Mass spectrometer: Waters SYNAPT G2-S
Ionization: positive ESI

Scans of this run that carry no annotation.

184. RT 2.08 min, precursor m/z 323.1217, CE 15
{"mz": [150.0559, 122.0616, 146.0611, 120.0814, 307.0991, 323.1224, 151.0594, 121.0299, 132.0442, 134.0977, 154.0695, 306.0903, 165.0226, 197.0708, 134.0606, 160.0744, 141.0187], "I": [100, 16, 10, 10, 7, 6, 6, 6, 5, 5, 4, 4, 4, 4, 4, 4, 3]}

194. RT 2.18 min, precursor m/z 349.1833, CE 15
{"mz": [349.1829, 120.0816], "I": [100, 1]}

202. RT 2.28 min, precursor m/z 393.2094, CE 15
{"mz": [393.2092], "I": [100]}

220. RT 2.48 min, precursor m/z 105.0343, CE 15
{"mz": [104.5079], "I": [100]}

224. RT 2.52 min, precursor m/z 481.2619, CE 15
{"mz": [481.2613], "I": [100]}

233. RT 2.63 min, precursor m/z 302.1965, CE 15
{"mz": [302.1958, 141.0912, 175.9783, 196.1726, 105.0706, 144.1063, 147.0119, 144.0434, 223.9189, 139.9943, 132.9754, 243.1263, 220.1336, 157.1012, 232.8591, 128.0815, 104.0167, 172.9907, 144.1018, 227.0605, 230.0784, 270.1209], "I": [100, 12, 10, 9, 9, 8, 8, 8, 7, 6, 6, 6, 6, 6, 6, 6, 5, 5, 5, 5, 5, 5]}

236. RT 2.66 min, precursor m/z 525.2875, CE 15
{"mz": [525.2869, 525.1925], "I": [100, 1]}

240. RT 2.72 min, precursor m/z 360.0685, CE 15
{"mz": [151.0384, 133.0752, 207.0173, 212.0037, 121.0908, 135.1207, 110.9778, 133.0636, 192.1412, 179.8917, 228.1253, 241.1278, 125.0737, 143.0852, 195.0331, 142.0205, 262.1256, 217.0445, 319.0471, 136.0258, 165.0721, 189.0537], "I": [100, 96, 84, 82, 82, 74, 72, 70, 68, 64, 64, 64, 62, 62, 58, 52, 52, 50, 50, 48, 48, 48]}

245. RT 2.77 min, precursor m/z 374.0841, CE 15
{"mz": [102.0912, 131.0499, 294.1723, 103.0552, 294.1660, 149.0593, 193.0847, 295.1724, 276.1583, 123.0438, 374.0873, 356.0746, 276.0603, 147.0812, 295.1782, 170.1156, 133.0633, 104.0567, 126.0921, 333.1172, 296.1726, 171.1236], "I": [100, 90, 76, 69, 68, 41, 28, 22, 18, 14, 10, 10, 9, 9, 7, 6, 6, 5, 5, 4, 4, 4]}

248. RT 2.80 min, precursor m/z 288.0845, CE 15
{"mz": [163.0074, 220.8407, 202.0663, 147.0323, 170.0603, 233.0583, 265.0385, 163.9959, 123.8592, 246.8527, 170.9878, 228.1233, 282.2396, 164.0130, 136.1020, 266.0945, 159.0852, 111.0475, 248.0147, 279.1272, 122.9551, 148.0882], "I": [100, 96, 68, 67, 66, 62, 59, 58, 53, 48, 46, 46, 46, 44, 41, 41, 41, 40, 40, 40, 38, 38]}

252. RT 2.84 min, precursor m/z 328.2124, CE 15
{"mz": [163.0072, 147.9817, 147.9864, 119.9922, 107.0858, 210.0146, 109.0669, 226.9675, 109.0833, 137.0935, 166.9970, 155.0698, 203.0680, 164.0109, 171.0550, 136.9718, 165.9809, 266.1198, 123.0466, 252.7213, 175.0614, 167.0137], "I": [100, 52, 29, 24, 21, 21, 18, 17, 17, 16, 13, 13, 13, 12, 12, 12, 11, 11, 11, 10, 10, 10]}

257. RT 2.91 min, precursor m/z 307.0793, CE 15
{"mz": [147.9840, 163.0070, 147.0127, 226.9691, 227.9735, 165.0236, 164.0132, 103.0552, 163.0567, 194.0636, 165.9915], "I": [100, 76, 26, 16, 10, 8, 5, 4, 4, 3, 3]}

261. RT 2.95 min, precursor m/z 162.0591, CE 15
{"mz": [116.0553, 115.0523, 104.0650, 134.0082, 119.9751], "I": [100, 52, 45, 42, 40]}

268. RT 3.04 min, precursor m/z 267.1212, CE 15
{"mz": [158.0595, 130.0520, 117.0721, 139.9784, 156.8955, 181.0867, 166.9328, 182.0585, 138.0555, 163.0042, 120.9634, 122.9734, 206.1832, 207.0711, 180.0821, 197.9218, 167.9324, 147.0104, 161.1002, 131.0870, 141.0328, 163.0108], "I": [100, 92, 88, 83, 83, 73, 69, 69, 67, 65, 62, 60, 58, 56, 54, 50, 49, 48, 48, 48, 46, 44]}

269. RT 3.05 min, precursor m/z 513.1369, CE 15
{"mz": [407.1345, 259.9927, 337.1017, 190.0886, 277.0843, 327.0933, 234.0245, 199.0668, 266.0657, 150.0329, 158.1098, 256.9639, 261.1843, 270.1657, 270.1931, 395.1400, 480.2341, 352.9973, 191.0006, 275.1468, 285.0724, 219.0805], "I": [100, 67, 67, 63, 63, 63, 58, 54, 54, 52, 51, 51, 51, 51, 51, 51, 49, 48, 47, 46, 46, 44]}

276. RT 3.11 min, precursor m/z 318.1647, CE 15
{"mz": [316.3440, 193.0528, 167.9929, 131.0490, 156.8904, 186.8732, 195.2467, 261.1640, 203.0374, 142.0320, 211.0621, 175.1505, 302.9764, 172.0069, 233.8364, 119.0500, 248.0941, 228.0502, 235.8276, 268.9849, 130.0636, 234.0540], "I": [100, 97, 87, 85, 79, 79, 77, 77, 74, 72, 72, 69, 69, 67, 67, 64, 64, 62, 62, 62, 59, 59]}

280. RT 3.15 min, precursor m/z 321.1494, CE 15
{"mz": [192.9802, 147.9960, 180.1044, 132.0612, 218.9816, 223.0683, 150.9725, 189.0353, 125.0891, 282.1012, 109.0141, 166.0070, 124.9938, 241.0784, 278.1773, 148.9532, 123.1195, 196.0167, 287.0982, 158.9763, 194.8832, 162.9512], "I": [100, 93, 64, 60, 60, 60, 58, 56, 56, 55, 53, 53, 53, 51, 51, 47, 45, 44, 44, 42, 42, 40]}

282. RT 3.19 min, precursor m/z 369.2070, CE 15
{"mz": [337.1614, 351.1479, 184.0019, 238.0877, 114.0534, 265.9544, 228.8766, 245.1240, 309.1501, 137.9915, 316.0406, 151.0797, 225.0593, 111.0828, 154.0616, 344.1786, 289.0522, 183.1187, 209.0037, 160.0321, 110.0741, 134.9762], "I": [100, 58, 56, 52, 51, 47, 44, 43, 43, 42, 42, 41, 41, 39, 39, 39, 38, 35, 34, 30, 28, 28]}

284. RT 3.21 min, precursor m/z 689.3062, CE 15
{"mz": [628.7802, 450.9694, 425.8740, 354.8023, 683.3139, 686.7037, 148.9274, 249.9874, 295.9800, 190.8629, 197.9578, 301.7410, 420.9865, 652.2831, 254.9729, 570.0366, 131.1119, 261.0509, 303.1223, 685.7133, 320.8104, 583.6631], "I": [100, 96, 91, 80, 79, 74, 71, 71, 71, 68, 65, 56, 55, 53, 52, 51, 49, 48, 48, 48, 47, 47]}

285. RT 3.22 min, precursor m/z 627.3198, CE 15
{"mz": [627.3193, 569.3142, 276.1589, 571.3133, 571.3234, 425.0861, 219.9626, 373.1179, 535.5273, 281.0275, 359.0760, 252.0686, 554.1571, 561.8443, 276.1645, 297.1221, 486.8986, 570.3303, 355.8200, 305.1796, 531.8618, 496.7499], "I": [100, 31, 5, 3, 2, 2, 2, 2, 2, 2, 2, 2, 2, 2, 1, 1, 1, 1, 1, 1, 1, 1]}

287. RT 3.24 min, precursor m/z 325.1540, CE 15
{"mz": [209.8726, 174.0260, 209.8811, 117.0384, 232.1117, 281.1376, 227.8857, 142.0417, 159.0074, 169.0812, 193.1714, 105.0302, 129.0703, 147.1153, 150.9847, 151.9907, 309.1048, 102.9519, 297.7906, 111.0001, 226.9695, 149.9614], "I": [100, 72, 68, 67, 48, 45, 42, 39, 36, 36, 36, 35, 35, 35, 35, 35, 35, 33, 32, 31, 31, 29]}

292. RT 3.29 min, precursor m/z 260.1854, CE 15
{"mz": [151.9244, 133.9099, 129.0703, 120.0826, 173.0425, 139.0762, 243.1069, 253.2355, 105.0689, 118.9225, 134.0554, 177.8746, 128.0519, 130.9768, 110.9724, 109.1058, 141.0581, 163.9584, 181.9317, 205.8649, 152.9542, 183.0378], "I": [100, 70, 55, 45, 41, 40, 40, 40, 38, 37, 37, 35, 34, 34, 30, 29, 29, 29, 29, 27, 26, 24]}

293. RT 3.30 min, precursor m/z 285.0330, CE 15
{"mz": [131.0894, 185.0726, 195.1488, 215.0877, 225.0397, 153.0698, 220.1660, 150.9230, 228.0903, 152.0634, 188.9472, 174.0826, 205.0880, 243.1130, 124.0890, 185.1175, 132.0445, 201.0673, 167.9859, 243.0787, 190.9825, 246.0019], "I": [100, 79, 66, 59, 59, 56, 54, 52, 52, 51, 51, 51, 48, 46, 44, 44, 43, 41, 39, 39, 38, 38]}

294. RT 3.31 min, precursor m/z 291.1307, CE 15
{"mz": [233.0371, 161.0224, 179.0045, 233.2285, 262.8310, 119.0456, 171.0901, 144.0568, 163.0096, 158.1293, 146.0388, 152.0446, 195.1138, 291.1336, 194.1094, 114.9260, 205.9607, 133.0560, 152.0339, 230.1055, 135.0081, 221.0478], "I": [100, 42, 40, 32, 30, 29, 27, 26, 26, 25, 23, 23, 21, 20, 20, 19, 19, 19, 17, 16, 15, 15]}

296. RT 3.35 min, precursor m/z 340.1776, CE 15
{"mz": [309.6812, 280.8296, 183.0120, 135.0590, 141.0838, 308.2086, 268.8143, 205.2381, 229.1674, 172.0870, 302.0371, 112.8781, 239.0990, 120.9003, 125.8331, 298.8170, 140.1566, 183.0988, 164.7947, 130.1176, 224.9619, 292.0142], "I": [100, 98, 91, 82, 78, 78, 73, 67, 65, 64, 64, 62, 62, 58, 58, 58, 55, 55, 53, 51, 51, 51]}

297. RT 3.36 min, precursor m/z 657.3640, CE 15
{"mz": [657.3643, 437.5378, 577.4346, 377.1096, 574.3190, 577.2726, 614.6738, 439.8659, 489.4513, 303.0962, 382.8085, 519.0042, 546.8954, 285.9694, 613.1198, 546.4081, 644.8737], "I": [100, 1, 1, 1, 1, 1, 1, 1, 1, 1, 1, 1, 1, 1, 1, 1, 1]}

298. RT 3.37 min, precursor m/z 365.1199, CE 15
{"mz": [191.1057, 229.0664, 169.1033, 251.9486, 281.9052, 148.0824, 365.1225, 318.9062, 175.0728, 308.0747, 270.0501, 227.0330, 285.1975, 179.0248, 205.0521, 316.9989, 351.7949, 133.9815, 154.9897, 197.0830, 274.0369, 238.9537], "I": [100, 100, 91, 69, 66, 62, 58, 55, 53, 52, 52, 50, 47, 45, 45, 45, 44, 41, 41, 41, 41, 39]}

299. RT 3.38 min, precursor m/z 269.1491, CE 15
{"mz": [154.0771, 186.0916, 103.0541, 253.7541, 153.9143, 199.0061, 196.0584, 148.9220, 141.0705, 223.0999, 181.0648, 163.1100, 180.0966, 161.0593, 132.9051, 183.0806, 206.0123, 124.9447, 159.0837, 211.8770, 234.8531, 162.1373], "I": [100, 90, 88, 81, 77, 71, 69, 62, 60, 56, 52, 46, 41, 41, 40, 40, 40, 38, 38, 38, 38, 35]}

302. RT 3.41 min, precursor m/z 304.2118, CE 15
{"mz": [304.2115, 130.0647, 144.1023, 198.0216, 125.0962, 267.0381, 261.1210, 274.1604, 209.8733, 170.8749, 297.9843, 210.8759, 103.0516, 216.0362, 227.1269, 128.8257, 301.1909, 179.1149, 195.7978, 201.0577, 219.2716, 190.1677], "I": [100, 30, 25, 20, 15, 12, 12, 11, 11, 9, 9, 9, 8, 8, 8, 8, 8, 7, 7, 7, 7, 7]}

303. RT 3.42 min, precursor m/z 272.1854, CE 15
{"mz": [272.1880, 129.0898, 145.0667, 210.9183, 131.9113, 199.1261, 182.8200, 172.8633, 213.1062, 213.8715, 226.0584, 144.1057, 132.9778, 213.1179, 110.9746, 232.9910, 135.1185, 213.1106, 107.0512, 232.1579, 159.8281, 130.9097], "I": [100, 38, 21, 20, 19, 16, 15, 15, 15, 14, 14, 14, 13, 13, 13, 13, 13, 13, 12, 12, 10, 10]}

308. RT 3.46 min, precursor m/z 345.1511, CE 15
{"mz": [345.1519, 156.8628, 195.0016, 308.3228, 335.9854, 245.1306, 153.1783, 204.9979, 263.2090, 128.8775, 338.3406, 107.0476, 285.0116, 120.9019, 139.1088, 189.1166, 175.8460, 140.9391, 218.8964, 262.9644, 189.1533, 296.0676], "I": [100, 31, 24, 24, 22, 22, 20, 20, 20, 19, 19, 18, 18, 17, 17, 17, 16, 16, 16, 16, 16, 15]}

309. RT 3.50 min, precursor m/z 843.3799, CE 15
{"mz": [735.8309, 839.3656, 776.3467, 182.0589, 834.4293, 142.0648, 820.8383, 382.8181, 689.3311, 457.1413, 620.2679, 721.2443, 241.0945, 346.0948, 488.2483, 479.9810, 581.8583, 218.9413, 501.1918, 793.3741, 739.3160, 253.1698], "I": [100, 90, 89, 66, 63, 61, 61, 60, 60, 52, 52, 48, 47, 42, 42, 39, 39, 37, 37, 35, 34, 32]}

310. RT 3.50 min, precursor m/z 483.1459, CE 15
{"mz": [307.1145, 320.9048, 219.0014, 483.1394, 263.0354, 181.0543, 188.0294, 261.7503, 392.0363, 309.1738, 359.1902, 291.1377, 309.1229, 364.0918, 209.0613, 423.0155, 166.0681, 404.1538, 204.0217, 182.9827, 333.1340, 367.8042], "I": [100, 73, 54, 53, 46, 41, 41, 41, 41, 39, 38, 36, 36, 36, 35, 32, 31, 29, 28, 27, 26, 26]}

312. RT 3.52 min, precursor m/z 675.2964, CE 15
{"mz": [159.0909, 659.0275, 338.3546, 363.1415, 473.0975, 206.0806, 282.2931, 459.1378, 464.2262, 421.1400, 364.8216, 305.8510, 488.1437, 541.0284, 645.8774, 536.8242, 481.1204, 536.3458, 362.7959, 393.1042, 547.0334, 450.0615], "I": [100, 92, 77, 56, 55, 52, 44, 44, 42, 40, 39, 35, 35, 35, 35, 34, 32, 31, 29, 29, 29, 27]}

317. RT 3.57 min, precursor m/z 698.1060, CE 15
{"mz": [675.5067, 692.3096, 600.5918, 646.4861, 178.8389, 647.3433, 182.0540, 489.8142, 490.7721, 468.1124, 115.0912, 352.1476, 130.0654, 478.8192, 265.1342, 370.1008, 607.8024, 522.2960, 344.0011, 652.6700, 283.0509, 214.9149], "I": [100, 72, 51, 39, 38, 38, 35, 35, 32, 31, 30, 29, 27, 27, 26, 26, 26, 25, 25, 25, 24, 23]}

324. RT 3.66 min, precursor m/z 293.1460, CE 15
{"mz": [149.1092, 138.0610, 205.1020, 115.0555, 201.9978, 132.9702, 170.1001, 239.1774, 254.1153, 103.0538, 145.0262, 267.0846, 123.0029, 133.0686, 185.0817, 194.0847, 251.0644, 151.9879, 214.1242, 259.9388, 261.1319, 163.9763], "I": [100, 98, 88, 83, 83, 80, 80, 76, 76, 75, 71, 71, 68, 66, 63, 63, 60, 59, 56, 54, 49, 46]}

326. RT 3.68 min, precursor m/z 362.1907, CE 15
{"mz": [362.1881, 115.0566, 285.7072, 278.0075, 140.0672, 206.9751, 278.0569, 193.0235, 248.1182, 284.0989, 143.0874, 204.8689, 328.9612, 217.0446, 332.7303, 207.1115, 266.0591, 342.7018, 105.0685, 171.1177, 211.7594, 291.8738], "I": [100, 61, 55, 51, 40, 39, 39, 38, 36, 36, 35, 35, 35, 33, 32, 30, 29, 29, 29, 29, 29, 29]}

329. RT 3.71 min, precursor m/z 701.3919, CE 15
{"mz": [701.3914, 605.2272, 525.5372, 392.3756, 601.1280, 622.0109, 611.1005, 527.8669, 319.0947, 347.8388, 251.0526, 206.0067, 660.2557, 582.6257, 585.7996, 256.9932, 400.7657, 404.0440, 549.5797, 281.1408, 329.2060, 150.9675], "I": [100, 3, 3, 2, 2, 2, 2, 2, 2, 2, 2, 2, 2, 2, 2, 1, 1, 1, 1, 1, 1, 1]}

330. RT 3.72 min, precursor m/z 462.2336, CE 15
{"mz": [462.2350, 151.0977, 285.9363, 170.0590, 361.9618, 186.9087, 145.1009, 212.0959, 372.9971, 178.0075, 432.8616, 193.1237, 208.7630, 325.2457, 417.1243, 169.1049, 285.0681, 191.0166, 223.8880, 278.0130, 325.8837, 352.1393], "I": [100, 28, 27, 24, 24, 23, 21, 21, 20, 19, 19, 17, 17, 17, 17, 16, 16, 15, 15, 15, 15, 15]}

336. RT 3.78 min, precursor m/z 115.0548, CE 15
{"mz": [115.0552, 111.9460], "I": [100, 13]}

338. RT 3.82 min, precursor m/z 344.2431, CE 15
{"mz": [344.2419, 123.1179, 267.1541, 271.1575, 313.0105, 253.9622, 272.0638, 147.1187, 175.0458, 136.0754, 225.2851, 156.0448, 216.7489, 267.1631, 219.0755, 116.8713, 143.8312, 145.1026, 274.1780, 279.2208, 115.0553, 283.1662], "I": [100, 32, 26, 25, 21, 20, 19, 18, 18, 17, 17, 16, 15, 15, 14, 14, 13, 13, 13, 13, 13, 13]}

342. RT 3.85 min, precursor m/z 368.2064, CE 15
{"mz": [193.1208, 218.8232, 244.7960, 152.9492, 228.0308, 153.1081, 177.0571, 209.1010, 137.0618, 146.0618, 161.0568, 170.0117, 239.0450, 146.0333, 221.0908, 173.1320, 263.0673, 182.0215, 194.1252, 227.8896, 165.0246, 217.0329], "I": [100, 63, 63, 57, 49, 47, 46, 41, 40, 40, 40, 40, 40, 39, 37, 34, 34, 33, 33, 33, 31, 31]}

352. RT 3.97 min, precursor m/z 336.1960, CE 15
{"mz": [203.0019, 244.0351, 307.0362, 174.0132, 172.0421, 200.0399, 135.0805, 237.1129, 175.1249, 197.9977, 186.0222, 235.0133, 120.0994, 145.0657, 224.0712, 134.0966, 171.8576, 235.9329, 238.9264, 107.0477, 156.9916, 177.8076], "I": [100, 90, 77, 75, 72, 72, 62, 62, 57, 55, 53, 53, 51, 51, 51, 49, 49, 47, 43, 43, 43, 42]}

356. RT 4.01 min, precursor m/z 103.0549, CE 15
{"mz": [103.0545, 102.0451, 102.0488], "I": [100, 19, 6]}

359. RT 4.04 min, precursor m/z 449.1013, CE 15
{"mz": [273.1087, 273.0728, 293.0695, 198.0230, 274.1550, 215.9156, 369.0681, 275.1592, 209.0516, 277.3211, 260.2674, 128.0599, 128.9647, 319.8425, 312.9787, 245.8011, 274.1420, 265.0943, 319.1485, 399.1402, 309.8505, 227.0975], "I": [100, 23, 16, 16, 14, 13, 13, 12, 12, 12, 11, 11, 10, 10, 10, 10, 10, 9, 9, 9, 8, 8]}

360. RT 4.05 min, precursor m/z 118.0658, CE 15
{"mz": [118.0865], "I": [100]}

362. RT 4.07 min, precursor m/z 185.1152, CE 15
{"mz": [171.0416, 172.0468, 103.0183, 152.1091, 180.8163, 152.1496, 100.9569, 129.9781, 131.0868, 139.1463, 143.0477, 167.8660, 116.1353, 159.1582], "I": [100, 77, 64, 51, 43, 42, 37, 37, 28, 28, 28, 28, 26, 26]}

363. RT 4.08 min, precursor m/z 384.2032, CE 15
{"mz": [384.2029, 189.9327, 290.1550, 270.2549, 175.0833, 210.1350, 141.9216, 119.0169, 216.9767, 235.1814, 382.3470, 119.0835, 168.9164, 121.1027, 175.1480, 237.0523, 304.3202, 290.1596, 131.0844, 205.0565, 229.8740, 288.8410], "I": [100, 8, 8, 7, 6, 5, 5, 5, 5, 5, 5, 5, 5, 4, 4, 4, 4, 4, 4, 4, 4, 4]}

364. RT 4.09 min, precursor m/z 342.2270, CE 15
{"mz": [199.1811, 155.1148, 235.9666, 165.0896, 191.0046, 179.0384, 231.1719, 326.1643, 236.0790, 171.1838, 197.1260, 120.9993, 173.0262, 123.1164, 160.0926, 263.0000, 139.0053, 258.9663, 342.2237, 163.1129, 255.0611, 324.1066], "I": [100, 63, 54, 49, 46, 40, 38, 37, 34, 31, 31, 29, 29, 26, 23, 23, 22, 22, 22, 20, 20, 20]}

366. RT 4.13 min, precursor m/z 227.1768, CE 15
{"mz": [149.9064, 170.0745, 148.9512, 157.1038, 167.9197, 110.9767, 150.9175, 119.0479, 184.1027, 147.0946, 142.0759, 188.1251, 172.9221, 131.0502, 224.8343], "I": [100, 64, 61, 61, 54, 50, 48, 45, 43, 39, 38, 30, 29, 27, 25]}

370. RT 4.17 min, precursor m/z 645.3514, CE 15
{"mz": [645.3489, 145.0608, 630.0184, 195.1235, 640.0238, 632.0596, 548.2500, 613.9840, 289.6933, 215.0462, 274.2905, 244.1271, 344.2080, 583.3057, 527.2868, 315.9471, 325.7841, 144.0765, 300.1448, 138.0662, 483.2437, 299.0400], "I": [100, 16, 14, 9, 8, 8, 8, 7, 7, 7, 7, 6, 6, 6, 6, 6, 6, 6, 6, 6, 6, 5]}

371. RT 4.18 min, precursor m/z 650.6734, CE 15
{"mz": [650.6650, 481.5768, 641.0192, 650.6786, 418.8770, 645.3339, 566.7762, 469.2293, 477.2298, 353.1063, 599.6395, 440.2372, 577.2934, 442.2343, 433.9044, 396.0579, 508.4712, 630.6692, 635.6678, 274.1313, 644.6661, 621.2549], "I": [100, 92, 86, 78, 62, 54, 52, 50, 50, 49, 47, 46, 46, 45, 43, 42, 42, 42, 42, 41, 39, 36]}

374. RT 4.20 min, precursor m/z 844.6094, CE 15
{"mz": [787.9772, 826.4354, 569.0864, 677.3943, 183.1511, 302.0978, 506.4357, 732.4554, 268.9112, 355.0369, 539.9708, 699.3410, 808.8470, 137.0728, 169.1495, 684.7834, 422.2117, 673.5070, 808.8156, 149.9677, 572.3102, 647.0863], "I": [100, 74, 54, 50, 45, 45, 45, 45, 43, 43, 42, 41, 41, 40, 40, 39, 39, 38, 38, 36, 36, 36]}

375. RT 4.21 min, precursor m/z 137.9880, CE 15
{"mz": [128.1854, 101.7381, 118.5537], "I": [100, 23, 20]}

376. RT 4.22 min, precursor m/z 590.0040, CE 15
{"mz": [159.1117, 485.0280, 544.7921, 157.0957, 335.0987, 278.1189, 244.1360, 570.8673, 251.9886, 333.9492, 525.7504, 583.6541, 116.0363, 195.9862, 436.2303, 216.9886, 244.0929, 322.0639, 209.0854, 333.0997, 321.0880, 550.3000], "I": [100, 61, 58, 57, 55, 47, 44, 42, 39, 36, 36, 36, 35, 34, 34, 33, 32, 32, 31, 30, 27, 27]}

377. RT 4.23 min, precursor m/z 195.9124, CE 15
{"mz": [141.0690, 113.9640, 166.0807, 138.0715, 155.0874], "I": [100, 90, 56, 49, 41]}

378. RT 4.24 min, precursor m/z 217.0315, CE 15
{"mz": [136.9315, 153.0704, 202.1093, 183.1203, 190.0751, 191.1123, 204.0846, 191.0247, 135.0805, 105.1253, 158.0943, 139.0122, 171.0798, 105.0681], "I": [100, 41, 40, 37, 35, 35, 32, 31, 28, 25, 24, 21, 19, 18]}

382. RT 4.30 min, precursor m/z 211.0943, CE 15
{"mz": [173.0804, 121.0652, 155.0847, 176.9198, 169.1231, 135.0795], "I": [100, 71, 71, 66, 54, 49]}

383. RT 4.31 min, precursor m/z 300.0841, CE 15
{"mz": [130.0137, 192.8941, 153.0181, 174.9081, 135.0792, 198.8914, 221.9618, 236.9917, 132.0847, 175.9777, 177.0553, 179.0689, 225.0769, 107.0590, 197.1354, 143.0852, 285.0732, 266.8300, 142.0108, 191.0375, 260.9878, 126.9708], "I": [100, 58, 52, 46, 33, 33, 30, 30, 29, 28, 28, 27, 27, 25, 24, 23, 21, 20, 19, 18, 18, 18]}

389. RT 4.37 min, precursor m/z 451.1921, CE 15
{"mz": [451.1916, 275.1637, 277.1650, 186.0166, 277.1737, 365.0350, 409.8437, 312.0853, 384.1812, 151.9232, 305.8664, 134.0764, 138.8382, 199.0193, 407.1079, 255.8573, 242.0143, 259.1272, 245.8281, 317.0652, 254.8520, 393.1489], "I": [100, 83, 63, 52, 43, 43, 34, 32, 30, 29, 29, 27, 25, 25, 25, 24, 23, 23, 22, 22, 22, 21]}

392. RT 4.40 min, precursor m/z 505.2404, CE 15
{"mz": [505.2358, 505.2454, 185.0383, 316.0603, 331.0812, 223.9175, 185.0460, 283.1323, 316.1327, 421.7333, 498.4058, 430.7610, 310.1443, 357.4336, 476.8559, 343.2091, 307.8269, 399.9312, 490.3912, 232.9481, 481.2951, 375.1252], "I": [100, 84, 18, 16, 13, 12, 12, 11, 11, 11, 10, 10, 10, 10, 10, 10, 9, 9, 9, 9, 9, 9]}

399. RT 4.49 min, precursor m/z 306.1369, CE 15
{"mz": [209.8735, 131.0879, 149.0966, 189.0964, 121.0655, 189.0882, 254.2097, 218.0776, 277.9479, 192.8741, 133.0678, 149.0100, 197.1206, 286.0442, 196.0383, 105.0737, 199.0948, 119.0843, 189.0544, 131.0821, 162.0540, 100.0224], "I": [100, 29, 25, 24, 22, 21, 15, 15, 15, 13, 12, 12, 12, 12, 12, 11, 11, 11, 11, 10, 10, 10]}

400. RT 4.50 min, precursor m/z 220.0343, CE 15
{"mz": [132.0461, 118.9201, 100.9569, 165.0724, 133.0686, 116.0599, 204.0829, 118.9250, 118.9005, 134.0954], "I": [100, 95, 86, 61, 58, 50, 42, 41, 39, 37]}
